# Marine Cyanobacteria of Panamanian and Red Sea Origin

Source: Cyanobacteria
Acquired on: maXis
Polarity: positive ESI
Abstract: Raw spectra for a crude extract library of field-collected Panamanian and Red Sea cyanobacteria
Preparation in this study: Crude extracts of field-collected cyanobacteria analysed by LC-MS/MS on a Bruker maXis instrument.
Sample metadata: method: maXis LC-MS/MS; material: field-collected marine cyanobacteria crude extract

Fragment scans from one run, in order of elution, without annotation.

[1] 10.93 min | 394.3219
50.989:13 105.079:12 107.083:13 109.102:12 119.081:9 121.103:10 132.096:15 135.116:17 147.080:10 147.115:9 148.125:19 149.021:18 159.119:17 161.134:20 162.051:13 163.150:10 164.157:12 171.114:9 173.132:12 175.147:11 177.168:17 179.179:10 191.178:9 203.179:13 217.193:9 233.226:14 249.248:13 265.189:9 347.313:13 371.213:13 375.311:14 375.361:15 377.328:10 391.304:68 392.308:100 394.321:43

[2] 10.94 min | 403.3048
121.100:6 129.071:7 137.136:7 149.133:6 151.060:7 161.134:4 163.073:4 171.117:4 175.147:9 177.160:5 187.149:6 207.120:5 211.152:5 217.102:4 231.120:5 241.193:4 243.114:4 245.142:6 283.241:5 310.218:4 331.168:5 339.268:4 343.295:4 351.315:5 353.314:4 365.283:14 383.286:4 383.332:4 387.015:5 387.316:4 400.279:8 400.334:5 400.396:6 401.290:40 401.392:7 403.302:100

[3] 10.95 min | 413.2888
105.068:6 108.088:6 111.115:5 137.134:5 149.039:5 149.135:7 159.120:8 174.046:6 175.065:7 189.171:6 213.127:5 215.086:6 221.101:7 223.109:9 259.152:6 269.219:6 272.161:7 299.187:4 303.824:7 314.203:7 370.311:4 375.268:11 393.273:5 394.352:7 395.325:7 396.281:7 410.332:7 410.377:7 411.273:36 411.326:24 413.288:100

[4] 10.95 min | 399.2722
95.085:14 109.106:13 123.122:12 133.101:13 135.082:13 135.120:13 140.045:14 145.098:18 147.136:11 157.097:13 160.118:10 161.039:16 163.058:14 170.111:23 174.051:13 175.064:18 177.074:13 189.075:10 191.088:10 202.094:12 217.109:14 245.193:14 257.137:20 257.160:15 266.177:13 269.221:10 273.161:11 313.210:10 314.211:11 351.314:11 379.290:11 383.366:16 384.334:14 397.261:16 397.385:19 399.271:100

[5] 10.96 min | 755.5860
101.069:24 134.044:65 180.028:47 198.040:54 215.068:36 234.219:30 245.077:38 265.216:33 274.222:26 275.194:28 310.240:38 328.244:27 355.309:34 362.233:43 363.230:24 365.288:43 366.282:42 367.299:34 377.282:76 379.299:100 380.309:51 381.320:44 385.202:24 389.287:57 391.304:54 393.315:34 401.287:59 402.285:26 403.302:43 407.261:24 408.237:27 413.271:39 426.254:24 494.497:27 741.529:28 755.578:36

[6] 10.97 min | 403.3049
95.088:5 107.091:5 123.113:5 133.102:5 144.088:5 147.117:10 149.041:8 149.134:6 151.155:5 159.116:9 160.120:7 163.055:9 173.822:6 175.060:8 177.071:7 189.072:12 199.145:5 201.128:5 201.166:5 203.087:10 217.103:7 229.197:8 243.220:5 245.143:6 252.932:5 255.210:5 295.242:6 341.334:5 353.318:5 365.285:12 383.323:7 400.395:9 401.285:51 401.344:10 401.399:5 403.305:100

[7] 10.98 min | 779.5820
282.281:28 331.316:22 343.301:25 345.181:24 365.276:21 367.305:32 379.304:37 380.309:51 385.303:27 389.284:100 390.287:41 391.305:67 392.303:29 393.315:27 398.313:25 401.289:73 403.303:74 403.342:23 411.281:38 412.301:23 413.280:67 415.303:32 417.310:31 419.326:23 426.289:25 427.302:24 439.306:28 443.286:28 602.517:23 620.482:37 621.491:31 666.489:45 667.506:47 777.483:22 777.535:36 779.571:26

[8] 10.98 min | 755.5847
123.117:27 134.044:82 180.029:56 198.039:45 215.068:28 216.047:33 247.209:30 249.219:31 264.235:39 265.215:80 266.248:28 274.222:28 275.213:36 282.244:43 292.226:41 298.277:31 328.250:34 344.259:27 362.237:74 367.303:28 377.286:44 379.305:35 381.322:32 389.287:40 391.301:100 392.305:34 399.270:45 401.288:48 403.296:35 404.304:27 405.314:26 415.301:38 426.247:38 479.301:37 741.527:39 742.526:31

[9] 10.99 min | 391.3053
95.085:4 107.083:5 109.101:7 119.086:4 123.117:4 133.101:5 135.117:7 137.045:3 137.134:4 147.116:5 148.118:3 149.026:7 149.044:10 151.145:4 161.043:6 161.131:3 163.148:5 165.160:3 175.058:8 175.149:6 177.073:4 178.168:4 189.073:4 189.167:6 191.174:3 203.089:4 203.181:7 205.197:6 206.202:3 233.132:4 243.214:3 341.321:4 373.297:3 375.299:5 389.288:44 391.303:100

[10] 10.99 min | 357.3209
95.086:4 109.099:7 123.114:7 131.088:4 147.084:5 151.154:7 161.107:3 203.144:3 217.162:5 332.308:5 340.315:4 355.302:86 357.320:100

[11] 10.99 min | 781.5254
323.196:6 332.969:5 343.302:8 368.228:7 377.290:6 378.285:7 379.300:6 380.310:13 381.321:11 389.289:14 390.300:6 391.300:20 392.306:8 399.268:7 401.290:15 403.302:9 405.307:6 411.275:7 413.288:7 414.121:6 417.315:10 423.275:5 425.276:6 428.486:8 445.302:6 523.509:8 524.496:6 620.487:15 621.493:12 648.461:5 666.493:16 777.520:6 778.563:6 779.504:6 779.560:7 781.516:100

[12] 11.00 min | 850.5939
226.249:10 238.256:9 239.253:13 256.264:33 257.262:9 286.273:22 340.292:8 343.309:7 345.311:8 367.314:8 377.296:9 401.282:10 403.290:9 435.300:8 447.378:7 451.309:9 453.318:10 461.335:9 461.410:11 463.304:40 464.299:8 465.294:6 466.434:7 476.343:9 489.364:7 506.483:18 524.506:76 525.507:36 542.515:54 543.516:28 544.528:9 718.544:100 719.543:32 720.548:13 846.521:8 848.582:8

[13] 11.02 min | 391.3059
96.023:2 103.068:2 105.074:8 109.105:3 111.115:2 112.099:3 117.076:3 121.104:4 130.080:2 133.099:5 149.019:4 149.130:4 161.040:4 161.133:3 163.060:3 163.146:3 165.071:3 173.131:4 175.147:4 177.164:3 189.076:6 191.085:3 203.088:4 203.175:3 217.103:3 217.193:4 231.123:3 231.214:3 243.209:4 245.226:3 259.246:4 287.273:3 301.864:2 388.261:3 389.288:50 391.304:100

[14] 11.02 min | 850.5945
226.258:5 238.254:16 239.256:5 256.264:27 257.263:7 274.276:7 286.275:19 287.272:4 288.285:4 377.284:5 389.280:4 403.300:7 413.308:4 425.281:4 457.310:4 459.317:5 461.384:4 465.339:6 473.291:5 475.412:7 480.388:4 483.385:4 506.489:12 507.495:4 524.504:100 525.507:34 526.509:5 529.450:4 542.514:73 543.516:35 544.513:6 566.510:4 718.546:82 719.548:38 720.555:16 847.545:4

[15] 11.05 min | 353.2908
109.106:80 123.117:76 133.109:75 137.134:88 215.140:68 295.109:100 305.327:81 320.157:98

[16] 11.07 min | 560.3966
121.100:15 133.066:21 146.119:30 151.074:34 157.102:12 161.060:19 179.071:23 181.120:13 189.128:17 197.077:35 205.198:16 229.108:20 257.097:10 274.334:17 276.120:12 279.078:46 335.131:12 335.155:34 339.103:13 365.176:15 391.213:12 392.212:19 413.274:11 447.260:18 448.270:19 449.297:13 451.220:16 523.328:11 541.419:11 542.441:17 557.392:13 558.378:43 558.458:15 558.502:17 560.391:100

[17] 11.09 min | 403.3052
91.057:4 105.068:10 119.088:4 123.122:3 135.119:5 149.045:3 150.052:4 159.122:7 161.046:5 163.062:4 163.148:6 165.165:4 171.116:5 172.086:4 175.057:5 177.058:4 177.166:3 189.072:7 195.120:4 203.090:5 217.099:7 217.194:5 245.134:3 245.226:3 259.146:5 273.164:5 301.199:3 313.203:5 349.299:4 353.314:5 385.311:4 385.340:3 400.398:8 401.286:71 401.407:4 403.302:100

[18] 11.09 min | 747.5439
134.045:12 149.055:17 157.102:9 170.046:12 184.080:9 198.040:21 264.232:9 265.221:9 274.227:12 277.158:12 286.272:16 332.252:11 357.309:10 365.282:10 367.303:26 369.315:23 370.326:9 373.339:10 378.285:16 379.302:25 381.318:21 382.329:9 383.341:10 389.287:13 391.303:29 392.306:10 393.322:25 394.321:11 423.261:9 426.243:9 551.368:14 685.483:12 728.490:10 728.541:11 745.495:34 747.537:100

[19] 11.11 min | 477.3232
55.907:2 97.102:2 119.085:4 121.100:3 122.101:3 123.115:3 131.085:2 145.098:4 149.130:3 153.055:7 154.053:3 163.154:4 235.243:2 253.068:2 301.286:2 305.169:2 311.295:4 323.185:2 339.280:2 362.134:2 365.195:5 377.280:2 379.304:6 380.308:6 381.316:6 435.267:5 436.276:3 437.286:9 438.290:3 439.304:3 457.401:3 461.371:2 475.312:3 475.359:3 475.403:7 477.321:100

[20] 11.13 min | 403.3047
109.100:6 119.082:5 121.101:7 123.119:3 133.102:5 134.019:3 135.118:6 149.134:5 161.132:7 163.057:10 163.148:5 175.062:4 175.150:3 176.063:4 189.073:12 189.162:3 191.178:6 201.077:5 203.091:6 203.179:7 217.102:4 217.189:7 219.121:3 241.192:4 244.129:4 257.227:3 259.250:4 271.243:5 296.248:3 352.313:3 353.324:4 383.338:4 385.343:4 386.288:3 401.285:45 403.302:100

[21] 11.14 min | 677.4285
109.100:5 118.127:6 121.100:5 125.094:6 207.096:6 233.086:5 297.100:5 297.255:4 313.148:6 364.272:5 375.139:7 393.157:5 451.270:5 453.184:5 465.353:6 505.282:22 506.281:11 565.304:11 567.322:7 617.408:10 618.415:7 619.394:7 658.520:6 674.461:9 674.557:8 675.323:7 675.463:13 677.423:100

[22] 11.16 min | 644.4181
165.052:7 205.097:12 207.136:9 208.146:11 234.148:8 235.147:10 239.139:7 243.206:7 245.089:9 256.131:7 262.145:9 273.165:6 274.145:11 280.154:20 281.157:8 320.151:7 320.206:7 360.142:6 406.187:6 416.217:7 445.248:8 455.289:7 472.272:9 474.281:7 477.321:7 532.285:8 534.294:8 584.391:16 586.415:11 596.362:7 628.458:7 641.334:8 641.449:16 642.339:7 642.459:7 644.411:100

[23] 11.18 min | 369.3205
107.090:2 109.099:7 123.117:9 124.119:6 133.068:3 133.099:5 135.115:2 139.150:3 145.102:3 149.138:4 150.137:3 151.146:5 159.117:2 161.101:4 161.136:3 175.117:2 191.180:2 207.154:3 215.185:3 217.162:3 233.225:5 235.241:2 247.240:4 271.242:3 277.296:4 285.185:3 317.315:5 351.302:4 367.302:74 369.318:100

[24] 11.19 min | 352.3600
95.083:8 105.869:8 109.101:12 147.091:8 149.129:5 155.089:7 156.138:6 165.158:8 170.153:6 179.179:7 185.127:6 189.161:6 229.178:9 319.335:6 331.302:9 332.308:7 333.349:6 337.346:8 350.181:14 350.345:17 352.357:100

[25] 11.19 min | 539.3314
121.108:4 146.119:10 151.150:4 163.147:3 175.112:6 179.066:6 197.077:3 208.132:8 209.096:4 213.130:4 217.104:3 236.127:5 243.177:9 253.106:4 254.139:8 257.101:3 261.168:5 289.135:21 290.140:8 294.137:3 309.205:3 346.168:4 346.314:3 350.195:6 444.335:4 463.301:7 499.389:4 519.391:4 523.535:4 525.373:4 536.499:4 537.251:3 537.328:5 537.413:9 537.470:4 539.324:100

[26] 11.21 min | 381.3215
95.086:4 97.102:3 107.084:4 109.102:4 121.103:7 123.116:5 133.076:2 135.117:7 137.133:4 143.083:2 145.103:4 147.115:7 149.133:5 157.102:2 161.125:2 163.156:4 175.121:4 177.162:3 189.167:2 190.132:2 191.178:3 205.195:4 207.215:3 211.149:3 228.138:2 237.170:3 249.256:2 260.236:2 261.255:3 281.334:2 329.326:6 330.321:2 331.334:4 365.278:3 379.303:59 381.318:100

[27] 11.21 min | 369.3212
85.979:4 95.086:10 97.096:2 105.035:2 105.067:2 107.092:2 109.101:6 119.085:3 123.114:5 123.131:3 135.116:2 137.133:6 142.164:3 147.084:5 149.134:3 151.149:4 159.117:4 161.102:3 163.150:2 165.162:2 169.097:2 175.129:3 227.187:3 233.231:2 311.272:2 317.317:2 320.330:2 340.205:2 351.299:3 367.301:58 369.318:100

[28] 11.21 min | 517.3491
109.063:4 119.053:2 130.173:2 146.115:3 147.120:2 165.065:2 173.060:3 218.089:2 220.214:3 247.831:2 271.246:2 275.088:2 293.093:64 294.099:15 295.100:3 307.265:2 349.154:35 350.155:6 405.219:100 406.221:24 407.219:3 419.332:3 427.317:2 461.280:23 462.282:5 499.328:2 514.358:2 514.427:2 515.368:4 515.432:5

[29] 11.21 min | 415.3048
105.072:6 109.100:11 124.117:8 131.082:7 133.099:6 149.133:6 158.138:7 161.040:6 163.053:6 167.052:6 175.062:9 185.133:9 189.073:7 189.160:10 190.076:6 191.088:9 199.050:6 203.087:11 203.182:6 225.950:7 258.241:7 260.237:6 263.180:7 283.167:8 301.208:7 327.212:8 365.319:9 367.339:9 372.324:8 377.282:15 395.331:11 397.202:7 412.269:12 413.284:62 413.420:6 415.300:100

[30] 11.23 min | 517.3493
146.124:3 169.093:2 203.115:2 283.259:2 293.094:76 294.097:15 349.155:40 350.159:6 351.159:3 405.219:100 406.223:32 407.226:5 417.321:3 461.282:18 462.288:7 514.328:2 514.436:4 515.298:3 515.349:2 515.432:4

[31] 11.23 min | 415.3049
121.102:5 135.120:7 143.089:4 147.117:7 149.131:9 151.056:4 158.106:4 163.146:5 187.146:4 189.015:7 189.070:10 191.090:5 199.152:4 201.070:4 203.089:5 219.127:9 229.102:11 241.190:5 245.133:8 245.235:5 255.117:4 283.153:8 295.243:4 311.192:4 315.214:5 316.226:6 332.188:5 365.325:8 367.326:5 377.275:6 395.329:7 397.310:7 412.392:8 413.282:49 413.337:16 415.302:100

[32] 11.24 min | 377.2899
86.929:13 95.089:14 105.071:24 109.097:16 135.116:18 141.067:12 143.086:18 147.084:13 147.115:15 149.132:28 150.050:15 159.120:12 163.057:31 188.999:15 189.166:21 191.180:12 197.192:21 201.167:17 205.195:17 217.193:19 225.166:12 231.207:12 233.231:13 236.142:13 247.240:14 259.239:15 327.306:29 329.330:16 330.327:17 335.207:14 346.704:12 361.340:16 374.338:52 375.207:12 375.343:41 377.285:100

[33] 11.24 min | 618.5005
100.036:12 119.086:9 121.098:11 131.077:6 157.048:11 163.072:8 171.077:8 265.215:6 267.092:9 272.259:13 292.225:8 293.093:23 310.237:10 311.222:9 328.254:13 335.195:7 349.157:45 368.214:9 372.283:8 384.268:14 405.217:63 406.224:25 461.279:44 462.276:18 517.338:14 582.474:9 584.466:7 600.484:19 600.550:13 601.478:13 615.519:11 615.556:7 616.354:7 616.468:8 616.581:8 618.495:100

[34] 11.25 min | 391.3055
105.074:4 109.101:6 119.084:4 121.101:6 123.114:8 133.101:6 135.117:8 137.127:4 145.105:4 147.117:6 149.024:30 149.133:8 150.026:5 151.058:6 151.145:5 159.114:5 161.131:8 163.056:11 163.147:11 165.071:5 167.034:10 171.118:5 175.058:7 175.149:5 177.074:5 177.164:9 189.075:8 191.093:7 191.179:10 203.088:6 203.180:6 231.112:4 273.256:8 341.318:6 389.285:29 391.302:100

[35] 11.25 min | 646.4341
128.108:8 130.160:5 153.055:4 175.077:4 189.125:6 211.152:4 216.137:15 217.140:4 232.138:5 234.146:15 242.117:7 244.134:6 247.114:5 262.143:10 263.141:7 264.266:6 280.155:14 305.172:5 321.239:5 405.213:6 414.262:12 415.267:4 454.241:4 461.284:5 474.279:10 475.280:6 526.383:7 527.396:6 534.304:5 539.324:6 586.408:19 643.465:5 643.507:7 644.414:18 644.611:6 646.428:100

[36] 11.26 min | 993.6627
153.053:4 171.065:4 365.193:2 477.319:100 478.320:35 479.328:5 480.334:3 539.324:12 540.330:4

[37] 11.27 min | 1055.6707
283.182:3 289.129:14 401.283:6 403.317:4 405.219:9 406.226:4 477.316:16 478.314:9 517.353:7 518.330:4 518.433:5 535.374:4 537.347:5 538.542:5 539.325:100 539.425:9 540.328:40 541.335:6 542.341:7 543.354:6 558.368:4 560.387:5 561.394:5 592.340:4 599.344:5 602.381:6 604.424:4 607.389:4 641.438:4 647.505:5 660.447:6 667.315:11 671.488:4

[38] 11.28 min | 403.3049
95.086:5 109.101:9 111.118:3 119.086:5 121.101:4 124.119:3 136.124:3 138.044:3 147.023:3 149.039:5 149.132:10 151.055:4 157.103:3 161.133:5 163.057:5 163.146:4 171.117:4 175.058:10 177.162:4 187.146:4 189.161:3 201.074:4 203.089:7 227.175:6 231.123:6 231.212:5 299.178:4 315.210:3 355.342:8 357.313:3 383.335:3 384.331:3 385.307:3 400.351:4 401.285:27 403.301:100

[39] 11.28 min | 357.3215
109.101:3 111.116:3 125.127:5 133.068:2 145.096:4 163.080:3 189.126:3 305.319:4 338.337:3 339.300:3 340.301:2 341.283:3 341.310:2 353.870:2 355.255:2 355.299:15 357.318:100

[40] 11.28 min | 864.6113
153.054:14 162.074:4 171.064:8 238.254:5 239.283:4 251.914:4 256.263:13 274.277:5 300.285:10 349.163:4 357.309:5 365.194:6 379.308:4 391.295:5 393.315:5 407.329:5 413.278:7 415.302:5 417.315:6 425.925:4 469.414:4 474.362:12 475.356:6 477.318:100 478.322:25 479.336:5 480.341:6 483.388:4 538.519:37 539.521:16 556.528:28 557.526:12 702.547:4 732.560:35 733.564:18 862.595:4
